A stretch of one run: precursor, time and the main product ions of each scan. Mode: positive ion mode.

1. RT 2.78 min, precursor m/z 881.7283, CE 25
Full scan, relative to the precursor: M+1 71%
mz,intensity
86.097,3
104.107,53
184.073,67
226.742,6
226.765,2
239.212,2
258.111,2
301.210,2
301.242,2
506.361,16
524.370,100
580.544,2
698.484,2

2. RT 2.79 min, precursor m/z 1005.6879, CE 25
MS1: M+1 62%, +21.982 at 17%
mz,intensity
86.097,2
104.107,44
131.086,1
184.073,49
258.109,1
341.304,1
506.360,15
524.370,100

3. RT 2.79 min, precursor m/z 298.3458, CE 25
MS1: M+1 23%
mz,intensity
262.106,1
280.117,1
298.346,100

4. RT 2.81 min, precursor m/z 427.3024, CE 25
mz,intensity
85.029,2
102.870,1
110.944,1
117.085,1
324.325,3
427.302,100

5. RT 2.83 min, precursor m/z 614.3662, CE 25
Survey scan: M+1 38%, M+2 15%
mz,intensity
86.060,1
86.097,3
89.060,1
104.107,32
122.060,12
133.086,1
140.070,15
146.982,2
158.081,17
176.091,12
194.102,1
220.036,10
276.062,3
294.073,5
341.304,100
465.233,3
487.279,38
542.323,27
546.352,34
560.333,24

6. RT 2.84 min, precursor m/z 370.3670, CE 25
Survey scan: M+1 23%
mz,intensity
311.293,100
370.366,63

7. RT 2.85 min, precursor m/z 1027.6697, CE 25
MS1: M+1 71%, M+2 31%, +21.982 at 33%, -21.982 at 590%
mz,intensity
86.097,5
104.107,72
146.981,4
184.074,3
229.238,1
341.304,2
465.236,1
487.278,84
524.369,2
546.352,100

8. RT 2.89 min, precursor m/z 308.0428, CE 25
mz,intensity
98.056,1
170.100,5
172.115,1
176.967,2
180.044,2
194.977,1
195.985,1
202.071,2
204.087,37
234.037,2
240.966,2
242.980,5
252.045,1
255.988,5
267.017,3
284.020,9
284.990,2
285.027,100
301.225,1
308.043,22

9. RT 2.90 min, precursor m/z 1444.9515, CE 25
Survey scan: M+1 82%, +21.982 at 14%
mz,intensity
155.010,2
198.052,2
216.062,3
226.902,1
310.309,5
341.304,94
421.270,10
464.313,43
482.323,100

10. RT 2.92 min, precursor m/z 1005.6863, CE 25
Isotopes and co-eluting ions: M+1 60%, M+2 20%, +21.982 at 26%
mz,intensity
86.097,2
104.107,43
131.086,1
184.073,49
258.110,1
301.229,1
341.305,1
461.265,1
506.359,14
524.369,100

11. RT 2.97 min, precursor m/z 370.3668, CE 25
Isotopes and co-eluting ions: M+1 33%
mz,intensity
301.242,1
311.251,1
311.293,100
370.366,62

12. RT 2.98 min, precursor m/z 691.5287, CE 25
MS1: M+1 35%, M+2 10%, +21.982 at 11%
mz,intensity
172.874,1
172.892,1
184.073,1
379.262,2
435.290,1
453.299,2
691.528,100

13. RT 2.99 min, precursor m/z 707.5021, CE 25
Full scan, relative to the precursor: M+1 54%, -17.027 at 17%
mz,intensity
79.998,2
184.073,12
237.154,2
301.204,2
301.240,4
331.319,2
381.833,2
468.260,2
633.209,3
707.503,100

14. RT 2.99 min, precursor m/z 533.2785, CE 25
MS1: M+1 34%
mz,intensity
301.235,1
474.264,1
533.278,100

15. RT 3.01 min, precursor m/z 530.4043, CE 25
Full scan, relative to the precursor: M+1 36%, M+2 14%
mz,intensity
88.076,1
97.976,1
104.107,4
163.140,1
182.927,1
184.072,2
228.232,45
301.222,2
367.321,1
389.304,1
405.409,1
463.536,1
469.267,3
471.284,5
487.278,15
506.133,1
530.405,100

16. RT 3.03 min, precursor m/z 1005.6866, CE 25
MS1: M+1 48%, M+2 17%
mz,intensity
86.097,2
104.107,40
131.087,1
184.073,47
258.108,1
341.302,1
343.192,1
461.259,1
506.360,14
524.370,100

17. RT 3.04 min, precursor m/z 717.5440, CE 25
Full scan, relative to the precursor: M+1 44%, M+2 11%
mz,intensity
379.262,2
453.299,1
479.315,1
717.543,100

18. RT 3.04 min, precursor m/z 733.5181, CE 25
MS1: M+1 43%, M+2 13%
mz,intensity
137.085,1
176.200,1
184.073,4
733.517,100

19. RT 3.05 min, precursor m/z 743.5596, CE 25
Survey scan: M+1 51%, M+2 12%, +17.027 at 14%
mz,intensity
185.881,1
185.902,1
405.278,2
461.304,1
479.315,1
743.559,100

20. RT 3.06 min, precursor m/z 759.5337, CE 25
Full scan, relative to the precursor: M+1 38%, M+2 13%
mz,intensity
86.097,3
125.000,2
184.073,100
185.077,13
261.318,1
759.537,32

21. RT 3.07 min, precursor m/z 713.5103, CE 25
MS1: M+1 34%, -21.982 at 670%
mz,intensity
157.066,1
301.211,5
401.243,1
413.306,1
414.311,1
435.288,4
439.324,1
440.326,1
475.281,1
678.555,2
713.510,100

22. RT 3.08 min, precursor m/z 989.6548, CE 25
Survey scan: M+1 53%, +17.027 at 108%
mz,intensity
104.107,11
184.073,11
216.064,10
291.923,6
301.207,11
301.247,13
310.308,8
335.684,6
341.304,83
367.320,100
421.268,10
464.312,20
482.324,36
490.326,32
508.333,40
870.523,6

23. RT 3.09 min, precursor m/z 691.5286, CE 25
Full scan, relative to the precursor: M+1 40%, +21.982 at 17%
mz,intensity
172.874,1
172.893,1
379.263,2
453.299,2
691.528,100

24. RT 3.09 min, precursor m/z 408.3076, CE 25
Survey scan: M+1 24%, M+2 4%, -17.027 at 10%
mz,intensity
81.019,78
89.060,11
94.027,27
108.042,10
122.058,7
133.086,8
136.073,9
144.925,3
150.089,12
164.104,14
166.084,3
177.093,2
177.111,4
178.120,15
192.136,10
195.123,8
206.151,13
220.166,4
221.175,19
236.162,14
248.162,10
250.146,2
250.154,2
250.177,100
250.207,4
266.172,28
301.234,7
352.306,3
402.391,3
406.294,5

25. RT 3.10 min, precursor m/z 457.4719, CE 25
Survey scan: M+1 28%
mz,intensity
228.232,98
256.263,100
314.209,1
457.472,39

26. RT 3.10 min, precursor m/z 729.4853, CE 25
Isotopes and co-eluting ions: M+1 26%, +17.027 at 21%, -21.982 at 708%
mz,intensity
81.051,3
124.889,1
150.964,1
184.073,5
256.142,1
301.218,1
491.268,1
721.441,1
729.484,100

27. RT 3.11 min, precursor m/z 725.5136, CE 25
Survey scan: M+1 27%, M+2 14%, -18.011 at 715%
mz,intensity
134.822,6
368.296,6
395.238,12
707.502,100
725.513,15

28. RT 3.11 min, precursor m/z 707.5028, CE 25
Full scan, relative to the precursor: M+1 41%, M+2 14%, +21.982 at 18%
mz,intensity
138.962,1
176.870,1
184.073,3
301.217,2
301.253,1
384.719,1
574.153,1
633.189,1
661.205,1
707.503,100

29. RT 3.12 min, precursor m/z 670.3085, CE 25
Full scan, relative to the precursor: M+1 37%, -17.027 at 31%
mz,intensity
99.027,2
228.977,4
268.084,2
283.263,2
301.208,3
301.241,2
329.097,8
337.267,2
385.161,3
409.063,6
457.047,2
485.093,4
541.156,36
597.219,77
597.329,2
623.840,2
652.537,2
653.153,2
653.282,100
653.470,2

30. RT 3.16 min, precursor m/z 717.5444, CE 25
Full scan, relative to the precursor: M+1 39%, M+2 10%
mz,intensity
379.262,2
405.278,1
453.300,1
479.317,1
717.543,100

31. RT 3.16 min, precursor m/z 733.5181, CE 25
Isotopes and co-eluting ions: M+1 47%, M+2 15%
mz,intensity
168.078,1
184.074,3
185.076,1
227.043,1
227.064,1
267.801,1
291.163,1
301.231,1
340.840,1
470.204,1
733.518,100

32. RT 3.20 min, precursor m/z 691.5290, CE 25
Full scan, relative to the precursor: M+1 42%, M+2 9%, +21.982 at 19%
mz,intensity
172.874,1
172.893,1
379.262,2
453.299,2
691.529,100

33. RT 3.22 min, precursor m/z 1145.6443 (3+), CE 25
mz,intensity
86.097,14
160.043,5
226.118,31
246.090,5
246.145,8
274.084,38
301.216,5
357.157,14
359.174,27
377.183,7
387.169,65
388.169,9
405.191,6
471.199,8
472.188,9
518.272,5
550.231,16
584.287,4
585.268,11
602.295,100
603.300,18
617.340,4
633.271,32
634.268,9
651.277,11
715.380,16
716.379,8
732.338,54
733.341,18
734.337,5
750.345,12
863.431,19
864.426,10
896.552,5
901.456,6
1010.500,7

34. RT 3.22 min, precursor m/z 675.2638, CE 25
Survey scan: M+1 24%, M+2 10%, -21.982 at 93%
mz,intensity
75.027,3
75.032,2
120.981,1
168.810,1
184.073,4
185.076,1
301.228,4
319.196,1
337.205,1
339.223,1
407.140,34
458.268,1
613.453,1
675.264,100

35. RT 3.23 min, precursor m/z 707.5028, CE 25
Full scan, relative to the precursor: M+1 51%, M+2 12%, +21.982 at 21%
mz,intensity
104.107,2
134.880,2
184.073,15
301.221,8
496.042,2
633.198,6
707.501,100

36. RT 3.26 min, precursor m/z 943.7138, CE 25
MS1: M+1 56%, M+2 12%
mz,intensity
325.211,25
326.214,1
379.263,1
640.495,4
641.492,100
943.727,3

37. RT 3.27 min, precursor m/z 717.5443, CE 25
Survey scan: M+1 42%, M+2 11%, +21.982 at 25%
mz,intensity
379.262,1
405.277,1
453.299,1
479.315,1
717.544,100

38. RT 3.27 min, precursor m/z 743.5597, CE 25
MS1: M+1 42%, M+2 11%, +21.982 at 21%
mz,intensity
185.880,1
185.902,1
405.277,2
479.314,2
743.559,100

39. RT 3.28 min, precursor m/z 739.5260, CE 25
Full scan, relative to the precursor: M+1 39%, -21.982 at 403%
mz,intensity
157.066,1
184.073,1
184.872,1
184.893,1
301.211,2
327.226,2
401.244,1
435.287,1
439.324,1
440.325,1
461.304,1
704.569,1
739.526,100

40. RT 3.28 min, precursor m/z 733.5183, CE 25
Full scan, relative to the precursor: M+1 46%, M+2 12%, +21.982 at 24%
mz,intensity
104.107,1
151.131,1
184.073,16
185.077,2
301.226,5
342.222,1
421.247,2
659.391,3
715.529,2
733.522,100

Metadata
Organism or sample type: Mus musculus
MS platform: Thermo Q Exactive Plus Orbitrap
Sample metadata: treatment: 24 h fasting, no NAC; genotype: wild type; material: liver; method: positive mode, reversed phase C18; chromatography: Reversed phase; ACQUITY UPLC CSH C18 (100 x 2.1mm,1.7um)
Study: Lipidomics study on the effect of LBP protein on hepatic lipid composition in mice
